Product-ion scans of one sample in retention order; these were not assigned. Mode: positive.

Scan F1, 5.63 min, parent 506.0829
strong (>30%): 248.0197 144.0443
medium (5-30%): 335.0515 289.0462 259.0712 249.0232 214.0319
weak (<5%): 318.0251 215.0401 145.0476

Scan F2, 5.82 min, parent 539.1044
strong (>30%): 144.0443
medium (5-30%): 368.0732 305.0412 291.0431 247.0534 231.0586
weak (<5%): 263.0481 219.0585 148.0214 145.0475

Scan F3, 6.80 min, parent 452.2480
strong (>30%): 311.2578
medium (5-30%): 312.2615 131.0701 123.0803 115.0752 113.0596 111.0804
weak (<5%): 109.1010 109.0647 101.0596

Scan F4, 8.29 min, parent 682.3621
strong (>30%): 637.3052 581.2426
medium (5-30%): 638.3091 585.2548 584.2516 583.2486 582.2459 528.1882 526.1818 525.1797

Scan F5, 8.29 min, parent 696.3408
strong (>30%): 637.3050 581.2426 525.1796
medium (5-30%): 638.3082 582.2457 554.4855
weak (<5%): 555.4888 526.1830 469.1175 393.0856

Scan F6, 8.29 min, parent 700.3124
strong (>30%): 659.2868
medium (5-30%): 700.3134 660.2900

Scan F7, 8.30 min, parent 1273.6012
strong (>30%): 637.3051 581.2425
medium (5-30%): 582.2460 525.1798
weak (<5%): 638.3087 526.1841 469.1176 393.0862 337.0241

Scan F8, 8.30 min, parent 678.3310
strong (>30%): 581.2423 525.1796
medium (5-30%): 638.3082 637.3048 582.2456 537.4869 526.1829
weak (<5%): 469.1172 393.0858 337.0233

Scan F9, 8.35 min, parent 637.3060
strong (>30%): 581.2427 525.1801
medium (5-30%): 637.3053 582.2462 526.1821 469.1177 393.0858 337.0229 123.0802 123.0415

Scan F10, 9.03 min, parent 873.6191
strong (>30%): 455.3130 441.2975
medium (5-30%): 456.3163 442.3010
weak (<5%): 496.3394 482.3251 315.1570 313.8540 313.8384 313.8239

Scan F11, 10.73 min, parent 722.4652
strong (>30%): 722.4703
medium (5-30%): 466.2302 401.2060 167.9796
weak (<5%): 679.4280 581.5100 580.5010 480.2458 415.2218 185.9901

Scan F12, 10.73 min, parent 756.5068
strong (>30%): 713.4715 615.4946 164.0082 120.9660
medium (5-30%): 756.5116 714.4744 616.4965 593.5496 593.5121 345.2765

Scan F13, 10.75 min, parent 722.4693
strong (>30%): 722.4705
medium (5-30%): 466.2303 401.2060 167.9796
weak (<5%): 679.4283 581.5093 580.4995 480.2458 415.2217 185.9901

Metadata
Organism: Streptomyces sp.
Mass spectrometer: Q Exactive
Study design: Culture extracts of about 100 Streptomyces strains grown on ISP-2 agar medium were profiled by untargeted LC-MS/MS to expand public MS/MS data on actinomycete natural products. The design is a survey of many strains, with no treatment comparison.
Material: culture extract
Medium: ISP-2 agar
Method: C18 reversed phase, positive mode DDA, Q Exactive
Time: 14 days
Extract: methanol
Data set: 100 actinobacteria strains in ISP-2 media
